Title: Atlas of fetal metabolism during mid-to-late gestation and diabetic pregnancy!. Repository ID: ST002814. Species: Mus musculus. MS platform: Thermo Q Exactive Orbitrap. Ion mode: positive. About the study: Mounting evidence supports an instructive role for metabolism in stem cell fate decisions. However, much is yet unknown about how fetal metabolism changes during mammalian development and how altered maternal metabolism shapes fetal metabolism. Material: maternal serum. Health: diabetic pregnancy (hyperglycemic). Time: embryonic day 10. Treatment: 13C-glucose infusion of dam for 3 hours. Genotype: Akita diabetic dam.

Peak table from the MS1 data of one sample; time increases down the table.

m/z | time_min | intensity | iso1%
212.0116 | 12.38 | 3.4e4 | -
216.0187 | 12.43 | 1.0e4 | -
257.1679 | 12.49 | 6.7e3 | -
212.1247 | 12.54 | 1.6e4 | -
175.1423 | 12.60 | 3.4e5 | 9
175.0857 | 12.60 | 8.6e4 | 22
175.1535 | 12.60 | 4.8e4 | -
365.1871 | 12.60 | 1.8e4 | -
343.2049 | 12.60 | 1.6e4 | -
238.1791 | 12.60 | 9.0e3 | -
224.1276 | 12.60 | 7.7e3 | -
386.2051 | 12.65 | 2.8e5 | 14
371.2110 | 12.65 | 2.5e5 | 16
219.1080 | 12.65 | 1.4e5 | 13
213.0740 | 12.65 | 7.7e4 | -
295.0765 | 12.65 | 7.1e4 | -
393.1927 | 12.65 | 6.5e4 | -
130.0972 | 12.65 | 4.3e4 | -
545.3220 | 12.65 | 3.8e4 | -
179.0898 | 12.65 | 3.3e4 | -
317.0585 | 12.65 | 3.1e4 | -
188.1277 | 12.65 | 2.5e4 | -
235.0973 | 12.65 | 2.4e4 | -
391.0511 | 12.65 | 2.3e4 | -
408.1870 | 12.65 | 2.2e4 | -
379.0503 | 12.65 | 1.4e4 | -
73.0633 | 12.65 | 1.4e4 | -
177.1115 | 12.65 | 1.3e4 | -
389.1260 | 12.65 | 1.3e4 | -
74.0235 | 12.65 | 1.3e4 | -
87.0787 | 12.65 | 1.1e4 | -
401.2461 | 12.65 | 1.0e4 | -
256.1742 | 12.65 | 1.0e4 | -
220.1814 | 12.65 | 8.6e3 | -
128.1068 | 12.65 | 8.5e3 | -
185.1166 | 12.65 | 8.2e3 | -
115.0947 | 12.65 | 7.8e3 | -
332.1840 | 12.65 | 7.4e3 | -
184.1330 | 12.65 | 6.9e3 | -
175.1444 | 12.71 | 3.5e5 | 9
175.1792 | 12.71 | 2.8e5 | 8
175.1123 | 12.71 | 2.7e5 | -
219.0821 | 12.71 | 2.4e5 | 7
158.0919 | 12.71 | 1.9e5 | 7
175.0956 | 12.71 | 1.5e5 | -
70.0650 | 12.71 | 6.6e4 | -
178.1284 | 12.71 | 4.6e4 | -
201.1151 | 12.71 | 4.2e4 | -
235.0557 | 12.71 | 3.6e4 | -
475.0376 | 12.71 | 2.5e4 | -
259.0744 | 12.71 | 2.3e4 | -
223.0957 | 12.71 | 2.0e4 | -
169.1219 | 12.71 | 1.9e4 | -
313.0741 | 12.71 | 1.8e4 | -
157.1080 | 12.71 | 1.8e4 | -
375.0791 | 12.71 | 1.7e4 | -
171.1373 | 12.71 | 1.6e4 | -
180.0737 | 12.71 | 1.5e4 | -
200.1183 | 12.71 | 1.1e4 | -
166.0858 | 12.71 | 1.1e4 | -
193.1329 | 12.71 | 1.1e4 | -
477.0269 | 12.71 | 1.1e4 | -
192.1669 | 12.71 | 9.6e3 | -
195.0645 | 12.71 | 8.1e3 | -
212.1274 | 12.76 | 3.8e4 | -
179.0631 | 12.76 | 3.1e4 | -
253.0954 | 12.76 | 2.3e4 | -
243.1366 | 12.76 | 1.6e4 | -
266.9654 | 12.76 | 1.2e4 | -
248.1691 | 12.76 | 1.1e4 | -
175.1607 | 12.76 | 1.1e4 | -
186.1118 | 12.76 | 9.7e3 | -
158.0959 | 12.76 | 9.1e3 | -
201.1590 | 12.76 | 8.7e3 | -
235.1166 | 12.76 | 7.6e3 | -
175.1811 | 12.82 | 1.7e5 | -
175.0587 | 12.82 | 1.5e5 | 17
144.9818 | 12.82 | 3.4e4 | -
212.1305 | 12.82 | 2.2e4 | -
184.9655 | 12.82 | 7.1e3 | -
204.1225 | 12.87 | 1.1e4 | -
198.1118 | 12.87 | 6.7e3 | -
391.9591 | 12.93 | 2.7e4 | -
380.8930 | 12.93 | 1.2e4 | -
270.1801 | 12.93 | 9.4e3 | -
313.9820 | 12.99 | 2.4e4 | -
244.9319 | 12.99 | 1.7e4 | -
336.9136 | 12.99 | 1.4e4 | -
189.1415 | 12.99 | 1.3e4 | -
246.9212 | 12.99 | 8.8e3 | -
434.0368 | 12.99 | 8.0e3 | -
211.1160 | 13.05 | 5.7e4 | -
189.0656 | 13.05 | 3.7e4 | -
189.1255 | 13.05 | 3.3e4 | -
233.0977 | 13.05 | 1.5e4 | -
189.1134 | 13.05 | 9.8e3 | -
309.0929 | 13.05 | 9.7e3 | -
300.9277 | 13.05 | 9.7e3 | -
257.1677 | 13.05 | 9.5e3 | -
353.0253 | 13.05 | 6.9e3 | -
338.8827 | 13.05 | 5.2e3 | -
190.1312 | 13.11 | 5.8e4 | -
144.1127 | 13.11 | 2.6e4 | -
400.2213 | 13.11 | 1.3e4 | -
212.0699 | 13.11 | 7.5e3 | -
500.8876 | 13.11 | 5.9e3 | -
134.0809 | 13.11 | 5.3e3 | -
462.1444 | 13.11 | 4.9e3 | -
396.9145 | 13.17 | 2.6e4 | 22
322.9089 | 13.17 | 2.6e4 | -
318.9375 | 13.17 | 2.1e4 | -
402.8736 | 13.17 | 9.4e3 | -
320.9262 | 13.17 | 8.7e3 | -
173.1360 | 13.17 | 8.6e3 | -
390.9625 | 13.17 | 8.0e3 | -
392.9586 | 13.17 | 6.3e3 | -
193.9877 | 13.17 | 5.8e3 | -
212.0520 | 13.23 | 1.0e4 | -
295.9719 | 13.23 | 1.0e4 | -
330.0718 | 13.23 | 6.1e3 | -
317.9411 | 13.23 | 6.0e3 | -
226.1066 | 13.23 | 5.1e3 | -
215.0154 | 13.28 | 1.1e5 | -
176.9610 | 13.28 | 1.3e4 | -
158.9215 | 13.28 | 1.2e4 | -
217.0225 | 13.28 | 9.1e3 | -
321.9125 | 13.28 | 7.7e3 | -
244.1169 | 13.28 | 7.4e3 | -
317.0832 | 13.28 | 7.1e3 | -
395.9179 | 13.28 | 6.4e3 | -
235.0918 | 13.28 | 5.6e3 | -
126.0528 | 13.28 | 4.7e3 | -
146.9799 | 13.34 | 1.4e4 | -
324.8977 | 13.34 | 1.0e4 | -
400.8861 | 13.46 | 2.5e4 | -
216.0187 | 13.46 | 2.1e4 | -
161.1280 | 13.46 | 7.6e3 | -
184.1328 | 13.46 | 6.5e3 | -
212.1742 | 13.52 | 2.9e4 | -
198.9428 | 13.52 | 1.3e4 | -
183.1012 | 13.52 | 7.8e3 | -
399.8893 | 13.52 | 7.7e3 | -
253.1791 | 13.52 | 5.9e3 | -
258.9791 | 13.58 | 5.0e3 | -
241.0851 | 13.58 | 4.9e3 | -
171.1201 | 13.58 | 4.9e3 | -
250.1793 | 13.58 | 4.5e3 | -
272.2575 | 13.58 | 4.1e3 | -
105.0741 | 13.64 | 2.1e4 | -
230.9895 | 13.64 | 1.2e4 | -
212.1080 | 13.64 | 1.2e4 | -
235.1683 | 13.64 | 1.1e4 | -
142.9383 | 13.64 | 6.7e3 | -
212.0144 | 13.69 | 3.4e4 | -
212.0725 | 13.69 | 1.2e4 | -
212.1148 | 13.69 | 1.0e4 | -
274.2728 | 13.69 | 6.0e3 | -
134.0807 | 13.69 | 5.5e3 | -
206.1019 | 13.69 | 5.4e3 | -
286.2002 | 13.69 | 4.8e3 | -
149.0594 | 13.69 | 4.8e3 | -
344.8909 | 13.69 | 4.8e3 | -
230.1742 | 13.69 | 4.4e3 | -
213.0977 | 13.76 | 3.5e5 | -
315.1570 | 13.76 | 2.7e4 | -
86.0604 | 13.76 | 1.8e4 | -
148.0600 | 13.76 | 1.1e4 | -
212.1110 | 13.76 | 9.0e3 | -
186.1063 | 13.76 | 8.1e3 | -
177.0542 | 13.76 | 7.3e3 | -
312.9856 | 13.76 | 7.3e3 | -
145.0967 | 13.76 | 7.0e3 | -
220.1770 | 13.76 | 5.7e3 | -
177.0856 | 13.76 | 5.5e3 | -
177.1481 | 13.76 | 5.2e3 | -
187.1073 | 13.76 | 4.6e3 | -
239.1483 | 13.76 | 4.5e3 | -
315.0786 | 13.81 | 3.9e5 | 11
257.9319 | 13.81 | 3.5e5 | -
262.8873 | 13.81 | 1.2e5 | -
274.9584 | 13.81 | 1.1e5 | -
279.9138 | 13.81 | 6.5e4 | -
284.8691 | 13.81 | 6.2e4 | -
434.8904 | 13.81 | 5.6e4 | -
257.1519 | 13.81 | 2.7e4 | -
417.8637 | 13.81 | 2.4e4 | -
439.8458 | 13.81 | 1.7e4 | -
325.8954 | 13.81 | 1.5e4 | -
306.8510 | 13.81 | 1.5e4 | -
212.0806 | 13.81 | 1.3e4 | -
300.8429 | 13.81 | 1.3e4 | -
278.8611 | 13.81 | 1.2e4 | -
469.0192 | 13.81 | 1.1e4 | -
473.9741 | 13.81 | 9.0e3 | -
444.8009 | 13.81 | 8.4e3 | -
251.0688 | 13.81 | 7.9e3 | -
490.8914 | 13.81 | 6.7e3 | -
249.1953 | 13.81 | 4.5e3 | -
212.1759 | 13.87 | 3.9e4 | -
212.1303 | 13.87 | 3.3e4 | -
495.8468 | 13.87 | 8.3e3 | -
270.1801 | 13.87 | 6.7e3 | -
196.1174 | 13.87 | 4.6e3 | -
330.2010 | 13.87 | 4.5e3 | -
240.1698 | 13.87 | 4.4e3 | -
354.2837 | 13.87 | 4.3e3 | -
293.0968 | 13.93 | 1.4e5 | 12
194.1170 | 13.93 | 6.5e4 | -
214.0985 | 13.93 | 3.5e4 | -
142.0859 | 13.93 | 1.6e4 | -
142.1223 | 13.93 | 6.7e3 | -
117.1022 | 13.93 | 6.4e3 | -
337.8977 | 13.99 | 2.3e5 | -
354.9242 | 13.99 | 1.7e5 | -
342.8531 | 13.99 | 7.5e4 | -
359.8796 | 13.99 | 7.1e4 | -
76.0398 | 13.99 | 5.9e4 | -
364.8350 | 13.99 | 5.7e4 | -
386.8166 | 13.99 | 1.8e4 | -
136.0424 | 13.99 | 1.4e4 | -
277.1980 | 13.99 | 1.1e4 | -
342.2007 | 13.99 | 9.8e3 | -
380.8089 | 13.99 | 8.0e3 | -
194.1381 | 13.99 | 6.7e3 | -
242.1570 | 13.99 | 5.7e3 | -
135.0802 | 13.99 | 5.7e3 | -
154.0858 | 13.99 | 5.1e3 | -
216.1590 | 13.99 | 5.0e3 | -
197.1530 | 13.99 | 5.0e3 | -
201.1117 | 14.05 | 7.4e3 | -
199.9969 | 14.05 | 6.8e3 | -
172.1691 | 14.05 | 6.7e3 | -
202.1066 | 14.05 | 6.2e3 | -
314.1697 | 14.05 | 5.3e3 | -
195.0873 | 14.11 | 1.6e4 | -
246.1327 | 14.11 | 9.6e3 | -
171.0878 | 14.11 | 6.9e3 | -
382.1989 | 14.11 | 5.5e3 | -
99.0555 | 14.11 | 4.4e3 | -
212.0108 | 14.16 | 4.1e4 | -
117.0658 | 14.16 | 7.4e3 | -
126.0548 | 14.16 | 5.1e3 | -
241.0850 | 14.16 | 4.0e3 | -
212.0526 | 14.22 | 1.3e4 | -
104.0425 | 14.22 | 6.6e3 | -
118.0523 | 14.22 | 6.4e3 | -
115.0865 | 14.22 | 5.8e3 | -
344.8907 | 14.22 | 5.0e3 | -
215.1020 | 14.22 | 4.4e3 | -
173.0804 | 14.28 | 7.6e3 | -
346.0189 | 14.28 | 5.3e3 | -
264.1582 | 14.34 | 5.1e3 | -
212.0861 | 14.40 | 3.5e4 | -
163.0749 | 14.40 | 5.4e3 | -
330.0715 | 14.40 | 4.8e3 | -
212.0903 | 14.46 | 7.3e4 | -
212.1268 | 14.46 | 4.1e4 | -
220.9245 | 14.46 | 2.9e4 | -
274.1750 | 14.46 | 8.0e3 | -
278.2105 | 14.46 | 5.9e3 | -
193.9877 | 14.46 | 5.4e3 | -
212.1382 | 14.52 | 1.1e4 | -
207.1238 | 14.52 | 6.4e3 | -
171.1714 | 14.52 | 6.1e3 | -
104.0988 | 14.52 | 6.0e3 | -
200.1639 | 14.52 | 5.6e3 | -
104.0822 | 14.52 | 5.4e3 | -
188.0912 | 14.52 | 5.1e3 | -
240.9242 | 14.52 | 4.7e3 | -
261.1200 | 14.57 | 4.1e4 | 13
174.1484 | 14.57 | 5.0e3 | -
212.0605 | 14.63 | 4.4e4 | -
432.8857 | 14.63 | 1.4e4 | -
212.1176 | 14.63 | 7.2e3 | -
427.9304 | 14.63 | 6.7e3 | -
104.0591 | 14.63 | 6.4e3 | -
277.0938 | 14.69 | 1.0e4 | -
173.1280 | 14.69 | 7.9e3 | -
262.9060 | 14.75 | 5.2e3 | -
177.1481 | 14.75 | 5.1e3 | -
212.0629 | 14.81 | 3.1e4 | -
89.0712 | 14.81 | 6.6e3 | -
142.9477 | 14.87 | 8.7e4 | -
122.0810 | 14.87 | 4.7e4 | -
212.0838 | 14.87 | 3.6e4 | -
215.0934 | 14.87 | 2.0e4 | -
160.0600 | 14.87 | 4.4e3 | -
194.0840 | 14.92 | 1.9e5 | -
136.0211 | 14.92 | 4.0e4 | -
370.9806 | 14.92 | 2.3e4 | -
240.0471 | 14.92 | 1.0e4 | -
331.9429 | 14.92 | 8.6e3 | -
367.9098 | 14.92 | 6.3e3 | -
289.9330 | 14.92 | 6.2e3 | -
379.8984 | 14.92 | 6.0e3 | -
118.1201 | 14.92 | 5.9e3 | -
112.0757 | 14.92 | 5.5e3 | -
309.1643 | 14.92 | 5.4e3 | -
84.0448 | 14.92 | 5.2e3 | -
373.9436 | 14.99 | 2.1e4 | -
173.1165 | 14.99 | 8.5e3 | -
167.1062 | 14.99 | 7.7e3 | -
334.9599 | 14.99 | 6.4e3 | -
216.1589 | 14.99 | 4.8e3 | -
331.0009 | 14.99 | 4.6e3 | -
352.9700 | 15.04 | 9.1e3 | -
414.8751 | 15.04 | 7.3e3 | -
355.9433 | 15.04 | 6.7e3 | -
335.9436 | 15.04 | 4.7e3 | -
375.9359 | 15.10 | 3.5e4 | 16
233.9669 | 15.10 | 2.1e4 | -
269.0036 | 15.10 | 1.5e4 | -
212.1794 | 15.10 | 1.4e4 | -
212.1239 | 15.10 | 1.4e4 | -
256.9826 | 15.10 | 1.1e4 | -
354.0346 | 15.10 | 9.6e3 | -
235.9769 | 15.10 | 5.7e3 | -
445.0537 | 15.10 | 4.3e3 | -
136.0211 | 15.17 | 4.0e4 | -
173.0164 | 15.17 | 1.8e4 | -
137.1321 | 15.17 | 1.5e4 | -
216.0473 | 15.17 | 1.1e4 | -
162.1120 | 15.17 | 6.6e3 | -
223.9792 | 15.17 | 6.5e3 | -
209.0681 | 15.22 | 5.2e4 | -
274.9930 | 15.22 | 3.7e4 | -
277.9564 | 15.22 | 1.6e4 | -
352.9360 | 15.22 | 7.1e3 | -
419.8911 | 15.22 | 7.1e3 | -
308.9985 | 15.22 | 6.9e3 | -
275.9423 | 15.22 | 6.0e3 | -
264.1582 | 15.22 | 5.2e3 | -
196.1173 | 15.22 | 5.0e3 | -
193.0943 | 15.28 | 9.7e4 | -
346.9806 | 15.28 | 4.3e4 | 15
198.0004 | 15.28 | 4.1e4 | -
250.9933 | 15.28 | 4.0e4 | -
212.0622 | 15.28 | 3.7e4 | -
212.1298 | 15.28 | 3.3e4 | -
378.8990 | 15.28 | 3.1e4 | -
454.8673 | 15.28 | 1.4e4 | -
311.9437 | 15.28 | 1.3e4 | -
162.0701 | 15.28 | 1.2e4 | -
221.0162 | 15.28 | 1.2e4 | -
476.8503 | 15.28 | 8.8e3 | -
144.0425 | 15.28 | 7.2e3 | -
155.9897 | 15.28 | 7.0e3 | -
118.0724 | 15.28 | 6.0e3 | -
313.9326 | 15.28 | 5.9e3 | -
572.8244 | 15.28 | 5.8e3 | -
212.1202 | 15.28 | 5.7e3 | -
541.0415 | 15.28 | 5.3e3 | -
297.9591 | 15.34 | 4.4e4 | -
545.9964 | 15.34 | 1.2e4 | -
257.9665 | 15.34 | 1.1e4 | -
280.9826 | 15.34 | 1.1e4 | -
313.9537 | 15.34 | 9.2e3 | -
275.9770 | 15.34 | 9.2e3 | -
390.8756 | 15.34 | 8.6e3 | -
377.9235 | 15.34 | 7.3e3 | -
218.9355 | 15.34 | 6.8e3 | -
102.0130 | 15.34 | 6.6e3 | -
189.1225 | 15.34 | 5.5e3 | -
447.9239 | 15.34 | 5.2e3 | -
251.9924 | 15.34 | 4.7e3 | -
299.9558 | 15.34 | 4.5e3 | -
234.0763 | 15.40 | 3.7e5 | -
197.0163 | 15.40 | 8.0e4 | -
351.9359 | 15.40 | 5.3e4 | -
212.0144 | 15.40 | 2.9e4 | -
251.9772 | 15.40 | 2.8e4 | -
452.8788 | 15.40 | 2.5e4 | 20
174.0004 | 15.40 | 2.0e4 | -
196.0800 | 15.40 | 8.8e3 | -
496.8682 | 15.40 | 6.8e3 | -
298.9583 | 15.40 | 6.0e3 | -
253.9663 | 15.40 | 5.8e3 | -
204.0553 | 15.40 | 5.4e3 | -
193.1429 | 15.40 | 4.5e3 | -
210.0713 | 15.40 | 4.3e3 | -
257.1523 | 15.46 | 3.4e4 | -
284.1957 | 15.46 | 1.7e4 | -
294.0240 | 15.46 | 1.0e4 | -
199.9795 | 15.46 | 8.7e3 | -
194.0976 | 15.46 | 8.2e3 | -
450.0086 | 15.46 | 6.9e3 | -
352.9195 | 15.46 | 6.9e3 | -
149.0593 | 15.46 | 5.1e3 | -
436.8570 | 15.46 | 5.1e3 | -
288.1946 | 15.46 | 5.0e3 | -
273.9590 | 15.51 | 6.7e4 | -
274.9429 | 15.51 | 2.2e4 | -
536.8608 | 15.51 | 1.2e4 | -
538.8374 | 15.51 | 8.5e3 | -
434.8652 | 15.51 | 8.3e3 | -
195.9767 | 15.51 | 5.9e3 | -
180.0023 | 15.51 | 5.4e3 | -
171.1719 | 15.51 | 5.3e3 | -
209.0722 | 15.51 | 4.7e3 | -
116.1070 | 15.51 | 4.5e3 | -
